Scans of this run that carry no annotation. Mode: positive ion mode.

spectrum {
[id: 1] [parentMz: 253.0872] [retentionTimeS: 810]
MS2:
(236.129,3859);
(235.149,9999);
(221.167,536);
(217.101,569);
(210.995,3984);
(207.081,590);
(197.026,530);
(196.124,6835);
(195.079,1686);
(194.082,882);
(193.038,1017);
(179.138,526);
(178.080,1709);
(168.939,410);
(165.039,522);
(138.061,3154);
(109.052,405)
}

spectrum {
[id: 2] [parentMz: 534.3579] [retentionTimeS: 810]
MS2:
(534.359,2357);
(489.300,7206);
(488.299,1016);
(433.238,9999);
(432.235,4201);
(431.233,553);
(377.175,5527);
(376.173,3925);
(375.170,752);
(184.072,3318);
(133.085,463);
(104.106,649)
}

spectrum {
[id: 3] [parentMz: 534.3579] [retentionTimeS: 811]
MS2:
(517.413,1660);
(516.299,541);
(489.250,9999);
(488.260,2114);
(433.309,2185);
(432.209,925)
}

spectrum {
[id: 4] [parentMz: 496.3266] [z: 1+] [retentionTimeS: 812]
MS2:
(186.076,2949);
(185.076,3850);
(184.072,9999);
(104.106,466)
}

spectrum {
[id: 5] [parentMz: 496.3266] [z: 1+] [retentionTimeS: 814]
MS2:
(479.238,663);
(478.297,9999);
(476.241,406);
(186.004,2802);
(185.017,3501);
(183.994,7050)
}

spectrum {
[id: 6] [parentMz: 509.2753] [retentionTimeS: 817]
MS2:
(500.351,718);
(492.286,8761);
(491.236,6119);
(489.196,1142);
(483.240,875);
(467.359,774);
(466.173,801);
(464.895,1004);
(463.705,544);
(455.418,624);
(454.179,3693);
(453.220,9999);
(452.414,1685);
(451.234,618);
(450.331,1840);
(449.536,3004);
(448.484,716);
(446.243,585);
(435.332,661);
(424.100,576);
(389.304,457);
(357.055,994);
(345.345,421);
(337.254,629);
(183.961,8837);
(176.969,460)
}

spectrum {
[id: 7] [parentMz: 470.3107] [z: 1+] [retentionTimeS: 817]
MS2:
(452.301,523);
(186.076,3574);
(185.076,4265);
(184.072,9999);
(124.999,480);
(105.110,1649);
(104.107,5034)
}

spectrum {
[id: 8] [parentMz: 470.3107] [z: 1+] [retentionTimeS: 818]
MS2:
(453.282,679);
(452.294,9999);
(425.238,486);
(411.249,579);
(407.253,558);
(185.991,729);
(185.010,725);
(184.034,1924);
(105.048,514);
(104.079,1000)
}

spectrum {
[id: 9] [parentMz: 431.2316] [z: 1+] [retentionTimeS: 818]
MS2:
(416.239,9232);
(415.235,1316);
(388.212,1348);
(375.169,2201);
(373.188,857);
(361.024,679);
(319.107,1483);
(210.948,1094);
(208.952,2182);
(146.981,505);
(98.984,9999)
}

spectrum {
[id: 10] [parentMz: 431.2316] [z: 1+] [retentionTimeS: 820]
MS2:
(416.218,2342);
(388.176,479);
(375.132,9999);
(320.837,1605);
(318.839,934)
}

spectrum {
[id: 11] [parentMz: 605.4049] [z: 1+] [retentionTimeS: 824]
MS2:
(588.393,2068);
(587.136,897);
(583.556,490);
(569.256,464);
(560.351,884);
(559.221,705);
(547.409,9999);
(546.333,1778);
(545.266,2165);
(532.426,732);
(517.410,533);
(513.239,1208)
}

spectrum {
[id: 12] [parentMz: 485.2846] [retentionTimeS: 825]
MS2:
(476.695,2551);
(469.186,1167);
(468.328,2846);
(467.386,9999);
(459.152,770);
(453.965,1004);
(446.356,469);
(441.212,1041);
(440.156,1323);
(429.124,1144);
(427.314,1323);
(425.359,3650);
(423.467,837);
(421.997,1438);
(417.334,655);
(405.057,588);
(387.349,1374);
(385.117,799);
(353.929,732);
(318.978,545);
(312.369,740);
(291.333,787);
(281.268,744);
(261.118,671);
(259.161,673);
(257.169,446);
(203.027,444);
(183.112,504)
}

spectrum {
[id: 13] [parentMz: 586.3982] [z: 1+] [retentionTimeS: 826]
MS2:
(576.847,1913);
(575.743,768);
(569.363,9999);
(568.398,942);
(564.354,597);
(557.155,1510);
(541.806,1478);
(539.560,641);
(536.424,956);
(532.057,1150);
(529.348,646);
(528.285,1055);
(526.378,2041);
(523.318,669);
(516.370,1587);
(514.332,1716);
(513.184,673);
(499.163,1017);
(487.352,859);
(479.853,1034);
(454.677,691);
(446.509,701);
(431.312,1138);
(415.360,1140);
(396.379,625);
(383.882,1269);
(332.077,935);
(185.079,635)
}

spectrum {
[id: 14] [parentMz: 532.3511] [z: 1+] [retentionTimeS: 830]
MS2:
(515.338,2293);
(487.236,9999);
(476.206,523);
(473.156,934);
(431.182,2541)
}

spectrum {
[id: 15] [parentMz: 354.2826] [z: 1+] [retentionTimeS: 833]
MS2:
(337.208,3393);
(336.318,1566);
(175.043,7299);
(103.051,9999)
}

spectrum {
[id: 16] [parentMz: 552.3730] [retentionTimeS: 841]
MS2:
(543.187,2390);
(536.175,1025);
(535.118,5580);
(534.222,4406);
(530.619,1344);
(523.265,1471);
(516.332,915);
(509.073,972);
(502.817,9091);
(498.548,5502);
(495.292,1136);
(494.327,9999);
(492.165,1837);
(481.973,1005);
(479.469,1356);
(478.307,1535);
(477.553,2364);
(476.420,967);
(447.455,1355);
(445.026,1012);
(433.977,2497);
(422.505,2607);
(411.191,5707);
(394.331,1144);
(386.841,938);
(367.160,2315);
(252.268,948);
(237.170,937)
}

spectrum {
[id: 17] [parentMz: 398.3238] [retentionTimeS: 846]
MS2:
(340.205,1421);
(339.209,9999);
(299.093,3906);
(283.158,1333);
(269.225,1334);
(255.142,1280);
(241.143,666);
(237.206,2009);
(219.134,925);
(199.023,796);
(84.994,925)
}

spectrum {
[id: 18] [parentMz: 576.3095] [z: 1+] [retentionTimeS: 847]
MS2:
(559.340,9999);
(558.268,2499);
(517.298,1169);
(516.326,6713);
(473.174,456)
}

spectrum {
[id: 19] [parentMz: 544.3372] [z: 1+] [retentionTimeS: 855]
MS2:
(527.238,790);
(526.271,8163);
(284.220,2927);
(183.984,9999)
}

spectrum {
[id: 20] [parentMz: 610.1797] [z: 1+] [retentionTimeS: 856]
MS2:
(418.992,1792);
(415.034,616);
(400.982,1628);
(355.068,7738);
(344.974,1538);
(299.060,4074);
(285.008,9999);
(281.049,2340);
(268.977,560);
(239.093,3259);
(225.041,583);
(221.083,4531);
(184.072,695);
(167.054,1616);
(149.044,3806)
}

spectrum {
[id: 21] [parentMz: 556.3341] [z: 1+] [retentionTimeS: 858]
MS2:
(539.321,3227);
(538.277,9999);
(482.290,1725);
(314.186,641);
(183.987,6415)
}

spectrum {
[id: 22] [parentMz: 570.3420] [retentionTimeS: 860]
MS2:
(186.077,2091);
(185.076,3420);
(184.072,9999)
}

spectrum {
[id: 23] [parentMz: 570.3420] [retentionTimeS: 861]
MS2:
(553.306,768);
(552.307,9999);
(550.332,408);
(186.034,1550);
(184.981,2383);
(183.976,6723)
}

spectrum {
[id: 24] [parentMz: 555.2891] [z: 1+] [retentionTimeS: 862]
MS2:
(538.375,1070);
(537.299,9999);
(525.432,601);
(510.863,476);
(482.240,1075);
(313.205,2912)
}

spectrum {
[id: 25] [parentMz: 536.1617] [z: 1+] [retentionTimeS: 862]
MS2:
(415.034,4199);
(359.026,1509);
(344.974,2198);
(341.015,558);
(299.060,9999);
(281.049,4895);
(239.093,691);
(223.062,928);
(221.083,935);
(167.054,1639);
(149.044,4704)
}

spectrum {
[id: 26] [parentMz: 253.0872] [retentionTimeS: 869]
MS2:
(236.251,3960);
(235.160,9999);
(217.246,525);
(211.051,2293);
(196.168,8544);
(194.972,1121);
(194.105,670);
(193.028,776);
(180.121,442);
(178.123,1460);
(169.017,402);
(138.939,507);
(138.017,2949)
}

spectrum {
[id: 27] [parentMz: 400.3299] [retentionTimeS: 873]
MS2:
(383.239,3049);
(382.021,2121);
(355.274,698);
(342.230,783);
(341.216,9999);
(340.290,2412);
(339.263,572);
(337.087,676);
(300.176,9804);
(299.126,5873);
(285.125,682);
(271.209,978);
(270.182,522);
(257.170,757);
(256.134,1220);
(255.163,644);
(243.112,770);
(242.107,697);
(239.185,1472);
(238.227,1417);
(237.174,796);
(229.099,402);
(221.211,666);
(220.172,499);
(200.074,837);
(198.979,1420);
(85.021,1058)
}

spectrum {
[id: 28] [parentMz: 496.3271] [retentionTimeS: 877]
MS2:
(479.355,803);
(478.275,9999);
(476.303,413);
(437.195,597);
(186.048,1572);
(184.943,1611);
(183.947,4160)
}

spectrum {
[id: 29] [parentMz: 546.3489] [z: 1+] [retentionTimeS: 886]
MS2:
(529.320,4314);
(528.294,9999);
(527.519,684);
(417.219,790);
(399.239,646);
(185.993,2265);
(185.007,2817);
(183.985,8632)
}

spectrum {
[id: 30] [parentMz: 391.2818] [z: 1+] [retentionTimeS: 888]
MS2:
(374.230,718);
(373.215,1047);
(335.219,522);
(279.029,9999);
(261.204,1549);
(166.976,2435);
(148.956,9174);
(113.019,4333);
(71.097,1283)
}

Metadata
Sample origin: Mus musculus
Study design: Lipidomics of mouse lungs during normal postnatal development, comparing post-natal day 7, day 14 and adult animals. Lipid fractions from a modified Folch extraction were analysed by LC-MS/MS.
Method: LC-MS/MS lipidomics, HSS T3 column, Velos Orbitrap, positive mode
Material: lung
Strain: C57BL/6J
Project: Lipidomics reveals dramatic lipid compositional changes in the maturing postnatal lung
Accession: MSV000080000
